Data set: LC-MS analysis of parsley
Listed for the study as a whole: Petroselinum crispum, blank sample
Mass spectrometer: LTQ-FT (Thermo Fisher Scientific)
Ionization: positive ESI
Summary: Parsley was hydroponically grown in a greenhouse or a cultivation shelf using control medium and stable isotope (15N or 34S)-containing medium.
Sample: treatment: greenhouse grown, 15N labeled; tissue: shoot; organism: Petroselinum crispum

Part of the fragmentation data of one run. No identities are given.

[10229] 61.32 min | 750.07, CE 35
{[240.35,4%]; [271.16,25%]; [272.19,15%]; [352.20,3%]; [437.97,3%]; [519.19,4%]; [520.15,9%]; [577.21,3%]; [589.73,4%]; [618.17,4%]; [669.03,5%]; [674.85,4%]; [704.27,14%]; [705.10,100%]; [722.18,9%]; [722.82,5%]; [732.02,14%]; [733.32,3%]}

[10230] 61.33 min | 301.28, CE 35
{[240.20,100%]; [283.07,6%]; [286.08,9%]}

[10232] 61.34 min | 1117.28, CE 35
{[423.36,63%]; [530.20,37%]; [617.28,69%]; [618.10,38%]; [806.54,40%]; [825.41,73%]; [894.25,26%]; [937.54,100%]; [941.43,58%]; [956.23,97%]; [963.18,86%]; [987.38,37%]; [1058.53,77%]; [1081.89,63%]; [1099.02,52%]}

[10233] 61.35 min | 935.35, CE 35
{[271.06,51%]; [313.09,2%]; [363.08,2%]; [433.03,10%]; [519.04,100%]; [561.15,5%]; [629.10,2%]; [651.39,3%]; [669.37,10%]; [687.34,4%]; [899.20,3%]; [916.72,4%]; [917.36,15%]}

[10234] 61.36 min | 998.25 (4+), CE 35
{[781.41,29%]; [810.31,21%]; [867.21,50%]; [914.62,92%]; [915.45,28%]; [917.45,67%]; [1078.44,17%]; [1079.36,100%]; [1080.07,60%]; [1129.16,65%]; [1130.09,61%]; [1185.93,22%]; [1186.54,40%]; [1214.29,19%]; [1215.30,70%]; [1216.17,60%]; [1249.37,25%]; [1371.74,26%]}

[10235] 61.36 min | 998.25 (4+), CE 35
{[781.04,17%]; [810.08,29%]; [866.97,15%]; [914.12,11%]; [914.96,33%]; [917.00,57%]; [1078.12,17%]; [1079.07,100%]; [1080.03,14%]; [1128.10,13%]; [1129.35,62%]; [1149.66,14%]; [1214.86,40%]; [1215.53,34%]; [1248.69,14%]; [1249.59,13%]; [1370.88,33%]; [1371.57,21%]}

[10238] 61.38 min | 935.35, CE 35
{[271.12,48%]; [433.09,7%]; [475.01,3%]; [519.07,100%]; [669.12,10%]; [687.38,7%]; [899.18,6%]; [917.19,17%]}

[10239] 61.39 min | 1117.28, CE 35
{[830.39,20%]; [843.31,38%]; [869.32,24%]; [954.35,90%]; [986.97,14%]; [1063.58,95%]; [1073.01,40%]; [1081.43,100%]}

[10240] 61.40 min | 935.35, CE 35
{[271.13,49%]; [272.14,23%]; [313.13,3%]; [432.85,9%]; [434.04,3%]; [484.40,3%]; [501.69,3%]; [519.04,97%]; [520.05,100%]; [651.38,4%]; [652.37,4%]; [669.30,4%]; [670.25,4%]; [688.39,6%]; [814.74,3%]; [892.26,4%]; [900.30,4%]; [918.00,27%]}

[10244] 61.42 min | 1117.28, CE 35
{[471.82,81%]; [567.37,33%]; [599.09,50%]; [617.36,100%]; [724.22,29%]; [730.50,69%]; [862.52,23%]; [955.28,35%]; [994.48,82%]; [1073.01,27%]; [1081.29,40%]; [1098.16,70%]; [1099.44,46%]}

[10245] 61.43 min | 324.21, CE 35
{[212.06,3%]; [268.10,100%]}

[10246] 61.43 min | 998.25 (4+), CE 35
{[867.39,50%]; [914.78,74%]; [917.09,73%]; [918.04,33%]; [1078.86,74%]; [1079.51,100%]; [1080.22,61%]; [1081.32,37%]; [1129.27,100%]; [1130.24,74%]; [1186.61,34%]; [1187.39,36%]; [1214.78,42%]; [1215.53,82%]; [1216.15,68%]; [1249.42,46%]; [1371.27,55%]; [1371.87,53%]}

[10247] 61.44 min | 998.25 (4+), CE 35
{[781.04,27%]; [866.88,31%]; [914.50,100%]; [916.64,58%]; [917.50,44%]; [1078.38,33%]; [1079.33,66%]; [1081.03,29%]; [1128.79,39%]; [1129.57,56%]; [1184.82,18%]; [1185.98,22%]; [1215.01,84%]; [1215.63,34%]; [1231.64,17%]; [1248.55,20%]; [1370.88,41%]; [1371.64,37%]}

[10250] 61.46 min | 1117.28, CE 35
{[449.33,7%]; [585.16,31%]; [599.28,22%]; [617.19,100%]; [825.84,22%]; [867.14,25%]; [880.54,22%]; [937.96,10%]; [954.83,34%]; [964.35,18%]; [976.53,11%]; [991.28,10%]; [1007.25,12%]; [1067.23,24%]; [1080.94,24%]; [1081.62,30%]; [1099.06,11%]}

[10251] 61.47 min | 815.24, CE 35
{[270.94,4%]; [434.98,3%]; [519.16,5%]; [651.14,100%]; [797.04,6%]}

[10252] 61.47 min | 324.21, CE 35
{[212.15,3%]; [268.16,100%]}

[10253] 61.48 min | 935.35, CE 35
{[271.09,60%]; [272.15,25%]; [313.21,6%]; [314.12,3%]; [317.24,4%]; [349.99,4%]; [382.39,3%]; [433.58,4%]; [434.19,4%]; [519.02,90%]; [520.07,100%]; [630.31,3%]; [670.39,14%]; [687.46,5%]; [688.31,8%]; [760.63,4%]; [804.42,4%]; [918.13,43%]}

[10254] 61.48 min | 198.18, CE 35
{[66.97,22%]; [68.96,33%]; [72.00,18%]; [81.00,48%]; [82.99,100%]; [86.01,21%]; [93.00,37%]; [94.90,50%]; [97.01,69%]; [99.99,32%]; [107.04,61%]; [111.01,46%]; [114.08,34%]; [121.04,45%]; [125.12,23%]; [128.06,21%]; [163.16,18%]; [180.18,28%]}

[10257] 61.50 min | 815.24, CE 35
{[271.21,6%]; [435.14,2%]; [519.09,6%]; [651.05,100%]; [651.84,3%]; [729.24,3%]; [796.99,12%]}

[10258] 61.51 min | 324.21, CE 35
{[212.09,4%]; [268.22,100%]}

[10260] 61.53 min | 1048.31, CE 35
{[487.17,22%]; [644.92,23%]; [653.09,38%]; [657.22,42%]; [793.56,40%]; [832.26,40%]; [851.03,35%]; [887.14,42%]; [900.92,81%]; [915.62,31%]; [985.65,100%]; [1019.10,38%]; [1021.62,37%]; [1031.13,71%]}

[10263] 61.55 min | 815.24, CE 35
{[271.11,5%]; [519.18,5%]; [651.20,100%]; [797.21,6%]}

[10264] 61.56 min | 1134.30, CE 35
{[469.14,100%]; [726.72,52%]; [894.56,28%]; [952.07,56%]; [1087.21,70%]}

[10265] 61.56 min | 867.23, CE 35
{[248.96,21%]; [271.46,44%]; [396.32,23%]; [443.26,17%]; [484.09,17%]; [539.48,18%]; [602.40,71%]; [616.87,33%]; [777.08,30%]; [801.67,100%]; [806.12,17%]; [809.59,26%]; [817.39,58%]; [824.43,41%]; [846.47,46%]}

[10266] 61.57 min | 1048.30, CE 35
{[487.23,33%]; [507.34,26%]; [557.20,14%]; [737.46,20%]; [739.61,13%]; [774.95,23%]; [785.40,16%]; [797.06,18%]; [869.31,32%]; [870.00,36%]; [885.15,20%]; [887.46,55%]; [915.18,23%]; [995.25,21%]; [1005.36,13%]; [1012.86,19%]; [1030.76,100%]; [1031.44,67%]}

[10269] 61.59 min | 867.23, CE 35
{[519.03,26%]; [521.21,13%]; [550.80,10%]; [553.45,14%]; [555.56,32%]; [559.37,8%]; [583.50,12%]; [586.99,9%]; [615.26,26%]; [617.13,15%]; [619.35,22%]; [675.34,25%]; [705.46,14%]; [821.94,19%]; [833.35,24%]; [835.22,15%]; [845.34,88%]; [849.28,100%]}

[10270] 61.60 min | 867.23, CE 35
{[379.52,39%]; [475.97,29%]; [491.05,15%]; [498.26,55%]; [499.25,46%]; [519.22,47%]; [520.19,83%]; [628.26,29%]; [657.46,24%]; [682.58,45%]; [732.73,61%]; [735.81,32%]; [824.26,29%]; [850.40,100%]}

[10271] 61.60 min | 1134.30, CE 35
{[473.08,29%]; [695.11,80%]; [959.15,65%]; [971.21,45%]; [1004.55,24%]; [1005.26,69%]; [1058.83,100%]; [1116.83,41%]}

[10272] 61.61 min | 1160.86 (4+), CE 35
{[722.93,22%]; [780.29,14%]; [837.02,38%]; [887.11,29%]; [887.93,19%]; [936.51,26%]; [937.29,17%]; [972.69,59%]; [973.44,52%]; [1349.46,100%]; [1384.64,13%]; [1385.25,17%]; [1386.06,30%]; [1435.05,24%]; [1435.88,32%]; [1485.84,17%]; [1542.11,13%]; [1600.22,13%]}

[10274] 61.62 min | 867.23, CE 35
{[561.39,18%]; [603.42,22%]; [623.87,34%]; [647.51,64%]; [651.10,22%]; [683.45,17%]; [707.67,33%]; [715.35,23%]; [729.70,24%]; [741.36,31%]; [751.44,13%]; [767.00,16%]; [768.46,14%]; [795.36,53%]; [807.65,33%]; [828.40,15%]; [831.16,39%]; [849.34,100%]}

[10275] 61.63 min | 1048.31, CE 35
{[701.32,12%]; [705.22,74%]; [717.81,34%]; [719.63,26%]; [737.32,16%]; [752.46,25%]; [790.79,26%]; [799.55,23%]; [832.15,27%]; [848.80,26%]; [871.37,28%]; [890.03,14%]; [913.34,32%]; [917.43,8%]; [925.54,14%]; [967.79,27%]; [1030.30,100%]}

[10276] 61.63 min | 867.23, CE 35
{[272.20,36%]; [295.42,24%]; [434.32,49%]; [460.47,40%]; [520.20,54%]; [614.42,41%]; [640.25,26%]; [730.30,74%]; [734.40,66%]; [738.18,36%]; [754.88,56%]; [787.26,38%]; [824.08,37%]; [836.39,22%]; [840.20,100%]; [849.91,39%]; [850.80,50%]; [867.36,28%]}

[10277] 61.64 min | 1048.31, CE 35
{[361.53,7%]; [535.04,7%]; [615.63,14%]; [639.52,13%]; [647.42,12%]; [724.83,38%]; [739.44,19%]; [764.28,14%]; [792.72,14%]; [801.25,18%]; [868.27,27%]; [873.54,5%]; [885.10,29%]; [886.45,11%]; [963.75,13%]; [1005.47,20%]; [1031.43,100%]}

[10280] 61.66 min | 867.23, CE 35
{[270.84,37%]; [447.61,61%]; [531.58,23%]; [573.06,52%]; [615.01,23%]; [693.07,51%]; [702.88,30%]; [718.45,38%]; [720.17,54%]; [721.61,55%]; [733.84,41%]; [746.43,27%]; [783.48,25%]; [791.07,25%]; [807.01,41%]; [831.80,55%]; [848.97,100%]; [849.61,52%]}

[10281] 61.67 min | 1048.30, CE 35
{[395.05,11%]; [620.91,9%]; [659.74,36%]; [737.64,37%]; [738.34,37%]; [799.95,37%]; [848.31,57%]; [849.27,39%]; [866.89,50%]; [885.75,39%]; [886.60,38%]; [901.28,33%]; [914.25,12%]; [961.86,25%]; [994.50,25%]; [1012.55,17%]; [1029.47,100%]; [1030.35,73%]}

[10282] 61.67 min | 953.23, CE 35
{[271.16,55%]; [420.96,45%]; [423.55,42%]; [435.46,76%]; [505.28,73%]; [541.42,98%]; [639.45,49%]; [645.94,91%]; [665.34,70%]; [747.48,62%]; [753.57,30%]; [777.38,36%]; [790.40,70%]; [791.34,46%]; [819.53,100%]; [820.62,36%]; [867.19,61%]; [935.19,36%]}

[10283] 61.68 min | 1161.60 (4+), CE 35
{[779.75,25%]; [837.23,21%]; [886.76,33%]; [887.41,17%]; [936.69,18%]; [937.55,42%]; [964.01,17%]; [972.77,92%]; [973.57,40%]; [1316.33,18%]; [1348.52,74%]; [1349.24,100%]; [1350.04,57%]; [1384.51,27%]; [1385.37,40%]; [1435.46,45%]; [1484.82,18%]; [1485.65,21%]}

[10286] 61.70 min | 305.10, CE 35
{[203.02,100%]}

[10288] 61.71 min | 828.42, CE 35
{[307.45,25%]; [434.46,8%]; [453.46,8%]; [469.19,5%]; [540.36,12%]; [564.61,13%]; [614.13,6%]; [615.44,18%]; [616.45,100%]; [630.63,9%]; [666.52,5%]; [709.93,6%]; [714.29,16%]; [737.16,12%]; [764.29,14%]; [784.30,22%]; [792.95,52%]; [820.03,7%]}

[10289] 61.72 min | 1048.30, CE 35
{[407.10,36%]; [661.59,32%]; [680.05,34%]; [734.52,25%]; [737.56,51%]; [738.49,21%]; [777.87,53%]; [793.59,48%]; [871.51,20%]; [885.42,77%]; [886.33,56%]; [918.80,22%]; [962.23,23%]; [1001.28,57%]; [1004.28,13%]; [1029.63,100%]; [1030.37,34%]}

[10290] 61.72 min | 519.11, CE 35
{[271.13,100%]; [433.03,21%]; [475.29,3%]; [501.08,5%]}

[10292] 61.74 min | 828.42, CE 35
{[307.49,30%]; [325.22,67%]; [402.41,32%]; [484.33,24%]; [486.81,37%]; [518.67,84%]; [554.31,42%]; [592.13,36%]; [612.31,27%]; [616.46,100%]; [617.56,52%]; [631.05,81%]; [639.07,37%]; [674.50,26%]; [696.45,65%]; [792.22,79%]; [793.21,51%]; [810.05,88%]}

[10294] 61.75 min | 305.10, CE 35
{[203.00,100%]}

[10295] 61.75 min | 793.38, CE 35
{[277.36,18%]; [307.19,43%]; [323.20,34%]; [335.50,21%]; [341.26,30%]; [347.25,25%]; [349.23,35%]; [359.07,25%]; [365.28,21%]; [391.26,30%]; [395.40,25%]; [415.04,53%]; [433.21,77%]; [451.29,100%]; [469.40,40%]; [631.00,41%]; [775.19,29%]; [775.84,19%]}

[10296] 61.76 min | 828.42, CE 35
{[264.32,17%]; [271.28,24%]; [301.03,100%]; [313.26,18%]; [407.53,18%]; [455.54,29%]; [469.30,38%]; [491.04,18%]; [526.89,22%]; [602.41,19%]; [695.22,19%]; [697.19,21%]; [706.00,23%]; [769.35,17%]; [792.06,28%]; [794.21,20%]; [801.36,21%]; [811.06,63%]}

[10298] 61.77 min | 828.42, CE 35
{[271.28,10%]; [314.95,9%]; [325.05,22%]; [469.32,100%]; [487.19,21%]; [546.29,11%]; [615.36,30%]; [616.42,48%]; [617.31,24%]; [631.31,29%]; [649.02,8%]; [650.29,11%]; [696.12,11%]; [738.37,14%]; [782.19,11%]; [784.49,9%]; [793.89,15%]; [810.55,24%]}

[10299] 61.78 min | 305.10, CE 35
{[203.00,100%]}

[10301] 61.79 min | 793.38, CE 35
{[233.24,27%]; [307.24,100%]; [313.37,24%]; [323.15,32%]; [341.24,35%]; [349.25,41%]; [359.42,29%]; [377.23,26%]; [397.33,57%]; [415.31,63%]; [433.22,86%]; [451.36,96%]; [452.95,20%]; [469.30,80%]; [521.02,22%]; [613.01,32%]; [631.11,25%]; [775.01,48%]}

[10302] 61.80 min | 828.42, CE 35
{[301.19,100%]; [313.32,15%]; [325.39,11%]; [463.35,12%]; [470.04,42%]; [519.13,29%]; [557.00,25%]; [563.46,12%]; [573.20,14%]; [631.34,12%]; [655.00,18%]; [667.45,16%]; [694.98,21%]; [696.82,23%]; [773.13,12%]; [785.24,19%]; [797.35,15%]; [811.29,27%]}

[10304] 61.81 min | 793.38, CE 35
{[257.26,14%]; [307.16,66%]; [313.31,18%]; [325.37,17%]; [341.26,37%]; [349.19,18%]; [359.44,15%]; [391.22,23%]; [403.33,28%]; [415.25,72%]; [433.30,100%]; [445.42,13%]; [451.33,98%]; [469.30,49%]; [613.00,26%]; [631.41,23%]; [749.83,11%]; [775.07,20%]}

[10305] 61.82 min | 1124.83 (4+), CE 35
{[656.68,38%]; [657.63,12%]; [704.44,10%]; [713.08,19%]; [714.03,61%]; [745.02,7%]; [746.46,7%]; [870.09,7%]; [953.43,7%]; [1023.33,16%]; [1100.82,10%]; [1191.53,9%]; [1378.78,20%]; [1379.90,10%]; [1427.74,14%]; [1534.45,100%]; [1535.10,68%]; [1535.75,58%]}

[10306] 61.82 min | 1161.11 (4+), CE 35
{[836.59,16%]; [837.36,12%]; [887.09,41%]; [887.93,16%]; [914.43,10%]; [916.59,13%]; [936.37,13%]; [937.38,65%]; [972.57,22%]; [973.30,60%]; [1348.98,72%]; [1349.91,100%]; [1384.80,32%]; [1385.61,31%]; [1386.25,11%]; [1435.46,44%]; [1485.23,30%]; [1542.63,17%]}

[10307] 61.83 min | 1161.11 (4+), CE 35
{[771.56,8%]; [836.68,20%]; [886.47,7%]; [887.42,15%]; [923.25,12%]; [936.58,18%]; [937.67,28%]; [972.09,24%]; [973.03,49%]; [973.74,24%]; [1348.43,43%]; [1349.46,100%]; [1385.01,43%]; [1385.76,12%]; [1434.82,29%]; [1435.60,30%]; [1485.02,32%]; [1541.80,12%]}

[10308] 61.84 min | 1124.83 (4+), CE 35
{[600.05,5%]; [648.17,5%]; [656.58,10%]; [657.44,11%]; [705.23,5%]; [713.94,40%]; [715.01,5%]; [869.71,7%]; [1023.59,9%]; [1024.23,12%]; [1379.01,12%]; [1379.74,6%]; [1425.72,6%]; [1427.84,5%]; [1534.35,12%]; [1535.08,73%]; [1535.92,100%]; [1591.95,6%]}

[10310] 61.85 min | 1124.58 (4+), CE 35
{[656.58,15%]; [657.44,9%]; [704.65,9%]; [705.44,5%]; [713.59,27%]; [714.40,17%]; [715.04,7%]; [812.52,5%]; [1023.79,27%]; [1024.82,8%]; [1062.10,7%]; [1378.68,8%]; [1379.48,12%]; [1426.75,5%]; [1534.79,100%]; [1535.71,50%]; [1536.47,7%]; [1592.43,8%]}

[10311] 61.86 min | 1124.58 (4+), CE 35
{[648.10,6%]; [656.78,14%]; [657.57,16%]; [705.17,10%]; [712.94,8%]; [713.90,36%]; [714.67,18%]; [1023.89,27%]; [1061.67,5%]; [1378.17,7%]; [1379.18,16%]; [1379.94,6%]; [1426.59,7%]; [1427.61,7%]; [1534.38,17%]; [1535.11,84%]; [1535.93,100%]; [1592.79,7%]}

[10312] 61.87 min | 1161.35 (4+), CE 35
{[779.80,16%]; [780.61,18%]; [837.09,27%]; [887.28,58%]; [937.10,49%]; [937.71,35%]; [973.02,83%]; [974.15,33%]; [1348.86,20%]; [1349.50,72%]; [1350.30,100%]; [1385.07,43%]; [1385.90,79%]; [1435.43,48%]; [1436.14,34%]; [1485.42,26%]; [1542.18,14%]; [1543.03,22%]}

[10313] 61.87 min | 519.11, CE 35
{[271.06,100%]; [371.35,2%]; [433.08,26%]; [475.21,3%]; [501.05,5%]}

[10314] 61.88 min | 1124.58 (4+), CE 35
{[599.60,4%]; [648.61,4%]; [656.62,6%]; [657.24,9%]; [705.13,4%]; [714.07,37%]; [714.97,9%]; [870.55,5%]; [1023.64,6%]; [1024.25,14%]; [1024.98,3%]; [1378.91,5%]; [1379.90,6%]; [1427.84,6%]; [1535.09,48%]; [1535.94,100%]; [1536.87,10%]; [1592.46,4%]}

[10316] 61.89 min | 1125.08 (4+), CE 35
{[600.03,7%]; [655.87,4%]; [656.96,17%]; [704.55,5%]; [713.21,10%]; [714.04,31%]; [870.23,4%]; [1023.59,15%]; [1024.38,9%]; [1062.19,4%]; [1378.58,5%]; [1379.41,11%]; [1425.54,4%]; [1426.61,8%]; [1427.71,5%]; [1534.16,9%]; [1535.04,100%]; [1535.89,34%]}

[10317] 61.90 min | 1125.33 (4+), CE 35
{[648.32,6%]; [656.58,10%]; [657.25,7%]; [705.51,3%]; [713.67,16%]; [714.48,30%]; [1023.39,6%]; [1024.03,18%]; [1061.80,4%]; [1378.83,5%]; [1379.66,13%]; [1426.74,4%]; [1427.64,6%]; [1429.08,3%]; [1534.77,35%]; [1535.52,100%]; [1536.50,20%]; [1592.63,4%]}

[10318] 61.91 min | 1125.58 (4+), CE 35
{[600.45,12%]; [647.92,5%]; [656.64,11%]; [657.48,16%]; [705.56,6%]; [713.60,24%]; [714.44,35%]; [870.28,8%]; [1023.38,6%]; [1024.11,25%]; [1024.91,7%]; [1379.04,12%]; [1379.95,11%]; [1427.71,8%]; [1534.99,55%]; [1535.66,100%]; [1536.38,57%]; [1592.51,8%]}

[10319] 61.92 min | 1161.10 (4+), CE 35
{[780.28,14%]; [836.71,12%]; [837.36,9%]; [886.76,20%]; [887.51,21%]; [936.58,17%]; [937.50,21%]; [972.50,9%]; [973.27,59%]; [1349.29,100%]; [1350.20,26%]; [1385.04,28%]; [1385.75,36%]; [1435.46,50%]; [1436.37,14%]; [1485.80,19%]; [1541.93,13%]; [1542.76,8%]}

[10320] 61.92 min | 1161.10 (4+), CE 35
{[779.57,18%]; [780.49,19%]; [836.18,15%]; [837.04,19%]; [887.25,19%]; [936.85,49%]; [964.11,15%]; [972.55,52%]; [973.36,39%]; [1348.31,57%]; [1349.32,100%]; [1350.43,32%]; [1384.18,22%]; [1385.13,54%]; [1435.04,52%]; [1435.75,20%]; [1484.92,24%]; [1542.17,14%]}

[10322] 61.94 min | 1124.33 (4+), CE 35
{[599.83,8%]; [647.70,7%]; [656.41,19%]; [657.26,13%]; [713.32,20%]; [714.12,31%]; [870.20,9%]; [1024.02,48%]; [1061.84,8%]; [1378.93,16%]; [1379.96,8%]; [1426.69,11%]; [1428.79,9%]; [1534.17,35%]; [1534.78,48%]; [1535.50,100%]; [1536.29,12%]; [1592.84,8%]}

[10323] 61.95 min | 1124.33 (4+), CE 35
{[648.14,4%]; [657.04,11%]; [657.72,5%]; [705.11,5%]; [713.60,20%]; [714.27,26%]; [714.93,8%]; [870.03,7%]; [871.13,4%]; [1024.05,16%]; [1024.91,4%]; [1379.23,7%]; [1380.06,14%]; [1427.63,4%]; [1535.08,43%]; [1535.91,100%]; [1536.74,11%]; [1592.99,4%]}

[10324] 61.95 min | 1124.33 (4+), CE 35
{[656.16,13%]; [656.97,11%]; [704.35,8%]; [705.17,8%]; [713.36,32%]; [714.28,15%]; [870.29,10%]; [1022.87,6%]; [1023.76,17%]; [1312.82,7%]; [1378.42,9%]; [1379.20,7%]; [1379.97,8%]; [1534.06,55%]; [1534.66,85%]; [1535.34,100%]; [1536.43,12%]; [1591.38,8%]}

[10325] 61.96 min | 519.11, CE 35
{[271.05,100%]; [433.06,22%]; [475.06,4%]; [501.13,5%]}

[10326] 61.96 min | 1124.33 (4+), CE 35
{[657.03,19%]; [658.03,6%]; [705.23,9%]; [714.10,41%]; [715.00,16%]; [870.05,7%]; [870.96,5%]; [1023.98,10%]; [1024.59,12%]; [1025.32,4%]; [1062.36,6%]; [1379.62,18%]; [1427.68,6%]; [1534.71,13%]; [1535.61,100%]; [1536.47,87%]; [1537.45,6%]; [1592.76,6%]}

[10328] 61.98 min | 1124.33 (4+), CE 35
{[599.16,6%]; [600.04,6%]; [647.88,4%]; [656.57,12%]; [657.30,5%]; [705.35,5%]; [713.27,7%]; [714.13,22%]; [1023.05,7%]; [1023.83,15%]; [1061.58,6%]; [1378.74,11%]; [1426.76,4%]; [1533.73,18%]; [1534.76,100%]; [1535.65,18%]; [1591.23,6%]; [1592.10,5%]}

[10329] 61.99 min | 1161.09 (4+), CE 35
{[780.18,18%]; [837.26,30%]; [887.25,33%]; [887.96,13%]; [916.27,13%]; [936.70,12%]; [937.56,25%]; [973.16,60%]; [973.96,12%]; [1349.47,100%]; [1350.27,50%]; [1385.56,39%]; [1386.28,17%]; [1434.94,14%]; [1435.69,22%]; [1485.49,23%]; [1542.52,13%]; [1543.23,12%]}

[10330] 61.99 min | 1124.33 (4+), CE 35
{[599.73,6%]; [655.94,15%]; [656.75,10%]; [657.39,5%]; [703.88,4%]; [713.45,32%]; [714.18,8%]; [837.54,4%]; [869.55,9%]; [1023.57,31%]; [1061.42,10%]; [1378.80,26%]; [1426.72,4%]; [1428.93,7%]; [1533.30,15%]; [1534.45,100%]; [1535.37,44%]; [1536.16,8%]}

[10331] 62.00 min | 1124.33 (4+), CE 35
{[648.60,4%]; [657.36,20%]; [705.52,10%]; [713.73,18%]; [714.50,32%]; [870.12,5%]; [870.88,4%]; [1024.36,38%]; [1062.69,5%]; [1379.62,14%]; [1380.38,8%]; [1427.56,9%]; [1428.74,5%]; [1534.97,9%]; [1535.72,100%]; [1536.48,81%]; [1537.43,6%]; [1593.07,7%]}

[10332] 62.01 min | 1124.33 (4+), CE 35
{[657.31,17%]; [705.63,10%]; [714.07,33%]; [714.85,32%]; [870.33,6%]; [871.21,4%]; [1000.42,4%]; [1024.77,33%]; [1062.40,6%]; [1379.95,15%]; [1380.71,9%]; [1426.76,4%]; [1427.80,8%]; [1428.69,5%]; [1535.08,7%]; [1536.10,100%]; [1537.01,90%]; [1593.24,6%]}
